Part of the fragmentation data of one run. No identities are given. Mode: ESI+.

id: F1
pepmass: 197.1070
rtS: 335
mass: [154.0474, 98.0265, 124.0826, 70.0265, 169.1100, 197.1055, 153.0392, 72.0429, 100.0428, 141.1137, 135.0609, 195.0936]
h: [100, 60, 51, 45, 28, 27, 22, 18, 12, 9, 6, 5]

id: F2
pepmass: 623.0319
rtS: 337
mass: [540.0040, 623.0319, 477.9850, 558.0151, 393.9629, 475.9896, 455.9821, 413.9705, 415.9657, 331.9428, 541.0081, 351.9518, 289.9303, 457.9783, 353.9464, 287.9352, 329.9462, 478.9855, 290.9165, 269.9214, 333.9384, 395.9585]
h: [100, 79, 37, 32, 24, 23, 19, 15, 14, 12, 8, 8, 7, 6, 6, 6, 5, 4, 4, 4, 4, 4]

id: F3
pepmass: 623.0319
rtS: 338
mass: [540.0040, 623.0319, 477.9854, 558.0140, 475.9890, 393.9632, 455.9825, 413.9702, 415.9659, 331.9432, 351.9485, 541.0064, 289.9293, 457.9793, 290.9144, 329.9457, 395.9588, 287.9339, 125.9618, 269.9209, 373.9552, 353.9463]
h: [100, 83, 36, 33, 25, 24, 20, 16, 14, 13, 10, 9, 8, 7, 5, 5, 5, 4, 4, 4, 4, 4]

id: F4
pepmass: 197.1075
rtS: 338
mass: [154.0473, 70.0266, 124.0816, 98.0261, 197.1060, 169.1109, 141.1107, 155.0512, 72.0410, 153.0412, 126.0483, 137.0438, 110.0268, 125.0870, 127.0574]
h: [100, 61, 56, 54, 44, 36, 27, 11, 10, 10, 7, 7, 5, 5, 5]

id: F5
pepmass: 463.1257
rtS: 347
mass: [299.0487, 225.0243, 223.0447, 300.0496, 281.0367, 226.0250, 207.0122, 284.9966, 301.0466, 224.0461, 282.0363, 283.0193, 227.0190, 149.0184, 355.0591, 167.0312, 266.9836, 285.9970, 297.0699, 208.0121, 265.0044, 356.0610]
h: [100, 97, 50, 35, 28, 24, 21, 16, 15, 12, 10, 9, 9, 7, 7, 6, 6, 5, 4, 4, 3, 3]

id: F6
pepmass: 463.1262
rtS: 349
mass: [299.0479, 225.0243, 223.0444, 300.0492, 281.0359, 226.0246, 207.0129, 224.0454, 284.9952, 301.0463, 282.0371, 283.0193, 227.0205, 167.0317, 149.0186, 355.0593, 266.9852, 297.0681, 208.0133, 73.0087, 285.9961, 265.0035]
h: [100, 96, 55, 31, 31, 21, 17, 16, 15, 15, 11, 10, 10, 7, 7, 6, 6, 5, 5, 5, 4, 4]

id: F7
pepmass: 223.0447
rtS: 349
mass: [208.9919, 190.9796, 207.0109, 209.9899, 169.0089, 210.9902, 208.0140, 192.9780, 91.0195]
h: [100, 71, 66, 18, 15, 13, 12, 12, 6]

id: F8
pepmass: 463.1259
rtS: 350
mass: [299.0489, 225.0245, 223.0447, 300.0486, 281.0371, 226.0259, 301.0472, 207.0120, 284.9962, 224.0462, 227.0196, 283.0178, 282.0384, 355.0597, 149.0194, 167.0305, 266.9844, 285.9955, 265.0046, 297.0685, 356.0610, 73.0091]
h: [100, 93, 52, 30, 26, 26, 17, 16, 13, 10, 10, 10, 9, 7, 6, 6, 6, 5, 5, 5, 5, 4]

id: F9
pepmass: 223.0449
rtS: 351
mass: [208.9930, 207.0120, 190.9802, 209.9950, 210.9865, 196.9533, 162.9463, 194.9691]
h: [100, 61, 45, 15, 11, 10, 9, 8]

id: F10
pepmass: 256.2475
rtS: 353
mass: [256.2472, 88.0402, 102.0592, 116.0762, 186.1620, 158.1281, 81.0322, 142.0932, 69.0302]
h: [100, 16, 8, 5, 3, 2, 2, 2, 2]

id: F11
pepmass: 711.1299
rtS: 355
mass: [711.1298, 523.4706, 537.4815, 231.0623, 194.9804, 524.4764, 86.0610, 201.0999, 120.9987, 147.0856, 189.0633, 299.2413]
h: [100, 17, 8, 7, 5, 5, 4, 3, 3, 3, 2, 2]

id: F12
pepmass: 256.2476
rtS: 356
mass: [256.2476, 102.0582, 88.0413, 116.0747, 130.0943, 144.1109]
h: [100, 12, 10, 3, 2, 2]

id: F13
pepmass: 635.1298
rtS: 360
mass: [635.1292, 353.2561, 633.4554, 304.2489, 283.2508, 617.1085, 633.1567, 255.2143, 354.2621, 357.0577, 305.2498, 355.0566, 355.2556, 617.1552]
h: [100, 15, 10, 5, 3, 3, 3, 2, 2, 2, 1, 1, 1, 1]

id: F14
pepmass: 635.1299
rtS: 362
mass: [635.1304, 353.2579, 633.4587, 354.2598, 304.2526, 283.2469, 633.1536, 357.0602, 617.1342, 305.2526, 311.2788]
h: [100, 19, 12, 7, 6, 6, 4, 3, 3, 3, 2]

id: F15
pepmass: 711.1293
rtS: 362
mass: [711.1281, 523.4686, 537.4819, 524.4708, 709.1479, 123.0867, 284.1492, 302.1129, 311.2825]
h: [100, 19, 14, 6, 4, 4, 3, 3, 3]

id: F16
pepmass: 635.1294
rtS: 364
mass: [635.1309, 633.4586, 353.2558, 283.2519, 633.1418, 523.4741, 107.9404, 91.0253, 311.2776]
h: [100, 16, 12, 10, 8, 6, 5, 5, 5]

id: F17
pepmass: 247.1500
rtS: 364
mass: [124.0576, 148.0589, 120.0502, 154.0474, 165.0899, 107.0272, 98.0258, 125.0561, 217.1142, 155.0523, 153.0393]
h: [100, 44, 25, 23, 13, 11, 8, 8, 8, 6, 6]

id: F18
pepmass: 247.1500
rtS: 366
mass: [124.0570, 148.0602, 154.0479, 120.0507, 98.0272, 165.0881, 70.0256, 125.0618, 83.0243, 153.0415]
h: [100, 35, 22, 22, 12, 11, 6, 5, 4, 4]

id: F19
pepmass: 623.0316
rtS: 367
mass: [540.0042, 623.0319, 477.9855, 558.0153, 393.9631, 455.9826, 475.9890, 413.9702, 415.9664, 331.9430, 351.9500, 541.0080, 289.9298, 457.9785, 290.9151, 269.9228, 353.9469, 395.9600, 478.9792, 373.9552, 391.9679, 329.9454]
h: [100, 82, 39, 31, 24, 23, 23, 16, 15, 12, 8, 8, 7, 6, 6, 5, 4, 4, 4, 4, 4, 4]

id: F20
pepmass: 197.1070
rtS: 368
mass: [154.0478, 124.0820, 197.1056, 98.0268, 70.0265, 169.1092, 153.0410, 72.0430, 126.0490, 111.9938, 141.1123, 195.0926]
h: [100, 54, 40, 39, 32, 27, 14, 8, 8, 7, 6, 6]

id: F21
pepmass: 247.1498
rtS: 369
mass: [124.0576, 120.0502, 148.0595, 154.0482, 189.0937, 165.0901, 153.0443, 107.0279]
h: [100, 27, 26, 22, 6, 5, 5, 5]

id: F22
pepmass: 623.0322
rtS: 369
mass: [540.0034, 623.0317, 477.9856, 558.0148, 475.9902, 393.9628, 455.9825, 413.9701, 415.9661, 331.9435, 351.9517, 541.0067, 457.9767, 289.9301, 329.9467, 269.9227, 287.9333, 290.9150, 395.9599, 333.9402, 373.9551, 353.9445]
h: [100, 81, 36, 31, 24, 23, 20, 15, 13, 11, 8, 8, 8, 7, 5, 5, 5, 5, 4, 4, 4, 4]

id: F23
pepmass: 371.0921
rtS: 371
mass: [284.9953, 266.9850, 299.0482, 268.9647, 285.9968, 73.0086, 281.0361, 283.0160, 286.9905, 300.0468, 149.0189, 303.0075, 167.0322, 267.9841, 91.0214, 269.9639, 301.0455, 265.0053, 284.0177, 355.0595, 270.9628, 225.0270]
h: [100, 45, 37, 28, 21, 20, 12, 11, 10, 9, 9, 9, 8, 8, 7, 7, 7, 7, 6, 6, 5, 4]

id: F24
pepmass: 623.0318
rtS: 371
mass: [540.0037, 623.0320, 477.9845, 558.0142, 475.9894, 393.9628, 455.9824, 413.9724, 415.9649, 331.9429, 541.0079, 351.9482, 289.9302, 457.9785, 291.9253, 373.9550, 478.9859, 287.9339, 353.9488, 395.9600, 329.9496, 352.9342]
h: [100, 88, 39, 36, 24, 22, 21, 16, 13, 11, 8, 8, 8, 7, 5, 4, 4, 4, 4, 4, 4, 4]

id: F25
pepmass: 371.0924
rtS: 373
mass: [284.9951, 299.0482, 266.9843, 268.9642, 73.0087, 285.9961, 283.0154, 281.0363, 167.0309, 286.9930, 303.0066, 300.0486, 269.9638, 267.9845, 149.0199, 91.0229, 250.9510, 355.0591, 265.0026, 270.9627, 225.0249, 169.0100]
h: [100, 50, 42, 29, 27, 18, 18, 15, 14, 14, 13, 11, 10, 10, 9, 8, 7, 6, 5, 5, 5, 4]

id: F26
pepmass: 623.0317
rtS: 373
mass: [540.0035, 623.0312, 558.0149, 477.9849, 475.9890, 393.9632, 455.9812, 413.9698, 415.9652, 331.9441, 541.0060, 351.9505, 289.9298, 291.9265, 269.9234, 395.9601, 457.9781, 373.9550, 329.9461, 290.9117, 125.9622, 478.9819]
h: [100, 91, 34, 33, 23, 21, 19, 14, 12, 10, 9, 9, 8, 7, 5, 5, 4, 4, 4, 4, 4, 4]

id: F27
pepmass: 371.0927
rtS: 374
mass: [284.9960, 266.9833, 299.0479, 268.9629, 73.0089, 285.9966, 286.9940, 281.0362, 283.0163, 300.0487, 267.9827, 167.0315, 149.0176, 303.0093, 91.0220, 225.0259, 269.9651, 301.0483, 270.9608, 355.0594, 150.9984, 250.9502]
h: [100, 49, 36, 31, 23, 21, 15, 15, 13, 11, 11, 10, 9, 8, 7, 7, 6, 6, 6, 5, 5, 5]

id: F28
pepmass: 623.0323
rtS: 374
mass: [540.0040, 623.0323, 477.9841, 558.0148, 393.9635, 475.9900, 455.9825, 415.9651, 331.9431, 413.9700, 541.0067, 351.9515, 289.9288, 457.9781, 395.9579, 269.9206, 353.9474, 290.9150]
h: [100, 95, 38, 35, 21, 20, 19, 13, 12, 11, 11, 9, 7, 6, 5, 5, 5, 4]

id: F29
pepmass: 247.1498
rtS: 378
mass: [124.0572, 148.0604, 120.0503, 154.0470, 98.0255, 165.0899, 107.0284, 181.0753]
h: [100, 21, 17, 11, 10, 9, 6, 4]

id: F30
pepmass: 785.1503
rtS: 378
mass: [785.1506, 194.9814, 523.4694, 184.0514, 524.4729, 198.9531, 781.4974, 782.4898, 591.5303, 725.4360, 783.4982]
h: [100, 35, 7, 7, 5, 5, 3, 3, 3, 3, 3]

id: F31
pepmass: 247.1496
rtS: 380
mass: [124.0569, 148.0598, 120.0512, 107.0285, 154.0491, 165.0884, 103.0220, 172.0901, 125.0587, 153.0449]
h: [100, 28, 14, 13, 8, 7, 6, 4, 4, 4]

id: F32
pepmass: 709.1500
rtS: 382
mass: [709.1498, 523.4733, 707.1769, 537.4855, 357.0601, 299.0512, 381.2906, 151.1200, 353.2511, 223.0453, 538.4930, 355.0569, 707.3652, 356.0632, 524.4703, 225.0252, 95.0492, 301.0469, 137.1029, 535.4667, 300.0532, 692.1346]
h: [100, 5, 4, 4, 3, 3, 2, 2, 2, 2, 2, 2, 2, 2, 2, 1, 1, 1, 1, 1, 1, 1]

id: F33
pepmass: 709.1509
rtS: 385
mass: [709.1502, 538.4861, 523.4716, 707.1699, 537.4808, 705.5129, 381.2944, 356.0562, 355.0617, 535.4781, 706.5096, 341.2518, 707.3542, 353.2457, 524.4722, 223.0460, 429.0798, 299.0437, 539.4962]
h: [100, 7, 6, 6, 5, 4, 4, 3, 3, 2, 2, 2, 2, 2, 2, 2, 2, 2, 1]

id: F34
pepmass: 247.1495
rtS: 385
mass: [124.0570, 148.0604, 120.0513, 154.0482, 98.0264, 165.0883, 107.0285, 189.0914, 245.1117, 148.9923, 172.0831]
h: [100, 17, 12, 12, 11, 8, 8, 7, 4, 3, 3]

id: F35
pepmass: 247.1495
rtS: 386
mass: [124.0574, 148.0603, 120.0494, 154.0466, 107.0278, 165.0905, 98.0264, 125.0579, 172.0885, 189.0893, 217.1067]
h: [100, 46, 25, 14, 13, 12, 8, 7, 6, 5, 5]

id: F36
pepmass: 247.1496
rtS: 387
mass: [124.0573, 148.0592, 120.0497, 165.0877, 154.0474, 98.0284, 107.0285, 83.0235, 103.0204, 125.0583]
h: [100, 41, 15, 12, 11, 7, 6, 4, 4, 4]

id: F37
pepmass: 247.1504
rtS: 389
mass: [124.0572, 148.0606, 120.0497, 154.0475, 107.0275, 165.0883, 83.0249, 166.0898, 125.0617, 98.0285]
h: [100, 22, 21, 11, 10, 9, 7, 4, 4, 3]

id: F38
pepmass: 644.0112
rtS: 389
mass: [283.2487, 284.2546, 311.2803, 255.2128, 640.5873, 641.5889, 312.2875, 642.4249, 644.0142, 285.2511, 437.1907, 123.0132, 256.2177]
h: [100, 21, 21, 17, 14, 14, 8, 6, 6, 5, 5, 5, 4]

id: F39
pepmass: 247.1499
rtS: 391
mass: [124.0568, 148.0593, 165.0880, 154.0481, 107.0279, 120.0512, 189.0926, 125.0575, 98.0247, 70.0258, 155.0508, 153.0433, 245.1161]
h: [100, 21, 14, 11, 11, 6, 5, 5, 5, 3, 3, 3, 2]

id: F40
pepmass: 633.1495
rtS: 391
mass: [633.1497, 357.0581, 355.0584, 356.0603, 223.0436, 299.0512, 225.0401, 301.0465, 358.0569, 286.9936, 284.9972, 361.0160, 300.0470, 285.9981, 227.0208, 224.0460, 373.0909, 226.0260, 302.0447, 283.0354, 360.0161, 281.0384]
h: [100, 9, 5, 4, 4, 4, 3, 3, 3, 2, 2, 2, 2, 2, 2, 1, 1, 1, 1, 1, 1, 1]

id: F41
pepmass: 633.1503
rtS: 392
mass: [633.1501, 357.0575, 356.0594, 355.0592, 286.9937, 223.0439, 225.0397, 284.9956, 301.0457, 299.0499, 300.0484, 358.0565, 224.0457, 285.9978, 361.0159, 373.0891, 226.0258, 227.0213, 359.0209, 268.9793, 73.0094, 283.0345]
h: [100, 9, 5, 4, 4, 4, 3, 3, 3, 3, 3, 3, 3, 2, 2, 2, 2, 1, 1, 1, 1, 1]

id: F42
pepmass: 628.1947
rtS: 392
mass: [355.0600, 223.0451, 299.0484, 356.0609, 284.9949, 225.0247, 359.0195, 357.0565, 371.0919, 300.0505, 266.9832, 281.0370, 224.0456, 285.9963, 360.0161, 73.0082, 341.0062, 286.9933, 301.0470, 297.0681, 149.0184, 429.0825]
h: [100, 55, 54, 41, 39, 28, 25, 20, 18, 16, 15, 14, 13, 12, 11, 9, 8, 8, 8, 8, 8, 8]

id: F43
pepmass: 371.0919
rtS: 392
mass: [284.9945, 266.9832, 268.9615, 299.0518, 285.9972, 283.0176, 73.0095, 281.0367, 286.9933, 303.0034, 149.0185, 167.0304, 300.0496, 267.9853, 250.9530, 355.0594, 169.0085, 91.0224, 368.4190, 269.9654, 225.0266, 301.0437]
h: [100, 46, 34, 31, 25, 20, 19, 18, 15, 10, 10, 9, 9, 8, 8, 6, 6, 5, 5, 4, 4, 4]

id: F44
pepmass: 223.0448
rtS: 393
mass: [208.9913, 207.0121, 190.9802, 209.9930, 192.9750, 210.9905, 208.0117, 169.0093, 191.9793, 188.9985, 73.0098, 151.0007, 196.9533, 170.9895, 215.9707, 149.0182, 162.9441, 96.9027, 188.9650]
h: [100, 68, 62, 15, 8, 8, 6, 6, 6, 4, 4, 4, 4, 3, 3, 3, 3, 2, 2]

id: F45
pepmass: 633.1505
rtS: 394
mass: [633.1503, 357.0581, 223.0447, 356.0614, 299.0504, 355.0594, 301.0478, 286.9938, 284.9957, 225.0286, 300.0502, 358.0598, 224.0453, 285.9958, 361.0174, 227.0221, 359.0197, 373.0888, 226.0269, 371.0906, 73.0083, 360.0192]
h: [100, 11, 6, 6, 6, 5, 5, 4, 4, 3, 3, 3, 3, 3, 2, 2, 2, 2, 2, 2, 2, 1]

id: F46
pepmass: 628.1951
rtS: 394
mass: [355.0601, 299.0487, 223.0448, 284.9958, 356.0608, 225.0246, 359.0194, 357.0581, 371.0916, 300.0495, 266.9843, 281.0367, 224.0456, 285.9962, 360.0190, 429.0815, 73.0088, 341.0067, 301.0471, 167.0308, 286.9943, 372.0927]
h: [100, 52, 50, 41, 39, 29, 24, 21, 20, 14, 13, 12, 11, 10, 10, 9, 8, 8, 7, 7, 7, 7]

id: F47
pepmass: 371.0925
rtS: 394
mass: [284.9961, 299.0488, 266.9834, 268.9633, 285.9961, 73.0082, 283.0154, 167.0314, 300.0486, 286.9939, 281.0336, 267.9840, 301.0489, 303.0046, 149.0190, 269.9636, 250.9535, 355.0570, 270.9613, 169.0125, 150.9961, 225.0250]
h: [100, 53, 49, 35, 31, 29, 17, 17, 14, 14, 13, 11, 10, 10, 9, 9, 8, 7, 6, 6, 5, 5]

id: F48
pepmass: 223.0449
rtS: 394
mass: [208.9915, 207.0120, 190.9793, 169.0105, 209.9918, 208.0125, 210.9893, 150.9973, 191.9783, 73.0093, 196.9541, 192.9768, 91.0227, 132.9865, 189.0014, 164.9623, 180.9565, 194.9763, 170.0102, 214.9650, 162.9450, 178.9414]
h: [100, 67, 56, 10, 10, 9, 7, 7, 6, 5, 4, 4, 4, 4, 3, 3, 2, 2, 2, 2, 2, 2]

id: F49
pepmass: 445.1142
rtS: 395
mass: [359.0188, 149.0184, 225.0236, 167.0316, 341.0071, 360.0194, 342.9872, 324.9763, 73.0088, 361.0154, 91.0229, 226.0249, 147.0393, 150.0190, 168.0313, 344.9739, 223.0442, 284.9937, 299.0456, 325.9710, 148.0394, 207.0154]
h: [100, 83, 74, 74, 42, 39, 35, 29, 29, 26, 22, 22, 22, 21, 15, 13, 13, 12, 10, 10, 9, 8]

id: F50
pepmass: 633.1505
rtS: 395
mass: [633.1494, 357.0585, 355.0602, 356.0608, 301.0458, 299.0483, 223.0450, 286.9931, 284.9959, 300.0494, 225.0394, 224.0453, 225.0284, 358.0580, 361.0171, 285.9957, 227.0228, 373.0872, 360.0197, 226.0250, 73.0088, 283.0341]
h: [100, 12, 6, 6, 6, 6, 5, 5, 5, 4, 4, 3, 3, 3, 3, 3, 2, 2, 2, 2, 2, 2]

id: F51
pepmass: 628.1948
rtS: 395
mass: [355.0599, 299.0487, 223.0449, 284.9958, 356.0607, 225.0247, 359.0186, 357.0582, 281.0370, 371.0920, 300.0497, 266.9836, 285.9963, 224.0451, 73.0084, 341.0083, 301.0470, 360.0193, 286.9944, 429.0818, 167.0314, 149.0186]
h: [100, 52, 51, 46, 35, 32, 27, 20, 16, 16, 15, 12, 12, 11, 11, 9, 9, 9, 9, 7, 7, 7]

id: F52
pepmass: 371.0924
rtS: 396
mass: [284.9965, 299.0470, 266.9843, 268.9640, 285.9968, 73.0085, 149.0186, 281.0351, 303.0060, 283.0182, 286.9906, 167.0299, 267.9834, 300.0520, 368.4170, 301.0418, 269.9617, 250.9507, 169.0123, 91.0214, 355.0603, 282.0383]
h: [100, 45, 42, 30, 22, 19, 15, 14, 13, 12, 12, 11, 11, 7, 7, 7, 6, 6, 6, 5, 5, 5]

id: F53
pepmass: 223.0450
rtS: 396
mass: [208.9915, 207.0115, 190.9788, 209.9930, 169.0118, 150.9977, 191.9781, 210.9900, 192.9760, 208.0123, 73.0085, 196.9529, 214.9679, 180.9566, 132.9844, 170.9921, 162.9447, 198.9659, 194.9720]
h: [100, 67, 60, 15, 8, 7, 5, 5, 5, 4, 4, 4, 4, 3, 3, 2, 2, 2, 2]

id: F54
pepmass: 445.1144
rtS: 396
mass: [359.0179, 225.0237, 167.0313, 149.0185, 360.0183, 342.9899, 147.0375, 341.0066, 73.0084, 299.0483, 207.0131, 226.0263, 342.0061, 223.0448, 324.9722, 150.0209, 344.9731, 361.0184, 91.0233, 343.9885, 301.1020, 168.0323]
h: [100, 64, 53, 51, 39, 28, 27, 24, 24, 20, 16, 14, 13, 11, 11, 10, 10, 10, 9, 9, 7, 6]

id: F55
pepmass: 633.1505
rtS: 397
mass: [633.1498, 357.0580, 355.0603, 223.0443, 299.0485, 301.0468, 356.0594, 286.9936, 284.9948, 361.0162, 225.0269, 300.0490, 358.0587, 224.0459, 285.9962, 227.0220, 73.0090, 226.0262, 359.0199, 360.0210, 373.0898, 268.9814]
h: [100, 11, 7, 7, 6, 6, 5, 5, 5, 4, 4, 3, 3, 3, 3, 2, 2, 2, 2, 2, 2, 1]

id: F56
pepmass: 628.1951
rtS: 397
mass: [355.0598, 299.0485, 284.9960, 223.0450, 356.0598, 225.0246, 359.0187, 357.0581, 371.0913, 281.0363, 300.0486, 285.9958, 266.9845, 224.0453, 360.0200, 301.0468, 73.0086, 167.0309, 341.0076, 429.0806, 286.9944, 149.0188]
h: [100, 54, 53, 50, 40, 37, 28, 20, 16, 15, 14, 14, 13, 12, 11, 10, 10, 9, 9, 9, 8, 7]

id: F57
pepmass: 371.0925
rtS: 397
mass: [284.9955, 266.9839, 268.9615, 299.0482, 286.9947, 73.0092, 285.9953, 281.0363, 283.0171, 149.0191, 269.9617, 282.0361, 300.0493, 225.0234, 303.0075, 91.0218, 167.0313, 147.0387, 250.9493, 267.9858, 368.4221, 284.0225]
h: [100, 59, 37, 33, 27, 26, 24, 21, 16, 15, 12, 12, 12, 11, 11, 9, 9, 8, 8, 7, 6, 6]

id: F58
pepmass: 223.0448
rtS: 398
mass: [208.9911, 207.0117, 190.9794, 196.9559, 169.0079, 210.9874, 209.9918, 214.9656, 73.0101, 191.9836]
h: [100, 53, 52, 13, 10, 10, 9, 8, 7, 6]

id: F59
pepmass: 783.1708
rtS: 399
mass: [783.1703, 194.9809, 523.4681, 299.0481, 357.0608, 184.0497, 301.0458, 355.0604, 781.1937, 223.0430, 593.5405, 359.0160, 300.0486, 356.0602, 781.5038, 591.5305, 524.4752, 224.0469, 431.0839, 225.0231, 109.0713, 284.9907]
h: [100, 14, 8, 4, 4, 3, 3, 3, 2, 2, 2, 2, 2, 2, 2, 2, 1, 1, 1, 1, 1, 1]

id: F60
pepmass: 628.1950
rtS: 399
mass: [355.0590, 356.0588, 284.9962, 299.0492, 225.0232, 359.0211, 625.0329, 371.0926, 223.0434, 357.0562, 300.0479, 360.0207, 625.2751, 283.2453, 281.0357, 372.0887, 226.0300, 626.2928, 73.0095, 229.1419, 625.3224, 224.0417]
h: [100, 40, 39, 38, 29, 29, 27, 26, 26, 22, 16, 14, 13, 13, 11, 11, 8, 8, 7, 7, 7, 6]

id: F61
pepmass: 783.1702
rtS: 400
mass: [783.1707, 194.9814, 523.4641, 357.0606, 355.0589, 356.0638, 223.0441, 524.4770, 184.0501, 225.0404, 224.0471, 591.5359, 431.0801, 301.0442, 613.5151, 430.0842, 781.1940, 284.9966, 361.0248, 281.0373, 359.0189, 551.5026]
h: [100, 11, 5, 4, 4, 4, 3, 3, 2, 2, 2, 2, 2, 2, 2, 2, 2, 1, 1, 1, 1, 1]

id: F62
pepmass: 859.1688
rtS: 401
mass: [859.1691, 355.0605, 359.0272, 739.4526, 361.0179, 360.0194, 357.0577, 740.4560, 857.2145, 416.0284, 358.0558, 149.0185, 284.9933, 301.0435, 223.0470, 299.0501, 523.4793]
h: [100, 3, 3, 2, 2, 2, 2, 2, 2, 2, 1, 1, 1, 1, 1, 1, 1]

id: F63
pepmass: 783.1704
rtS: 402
mass: [783.1692, 194.9814, 523.4669, 355.0594, 356.0647, 299.0493, 223.0456, 357.0588, 781.1935, 301.0457, 225.0246, 224.0478, 430.0827, 300.0488, 225.0439, 431.0800, 593.5450, 184.0505, 361.0167, 284.9941, 524.4769, 591.5413]
h: [100, 10, 5, 5, 5, 3, 3, 3, 2, 2, 2, 2, 2, 2, 2, 1, 1, 1, 1, 1, 1, 1]

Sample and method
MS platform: impact HD
Run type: pooled QC
Dataset: Human Skin Microbiome Isolates
MassIVE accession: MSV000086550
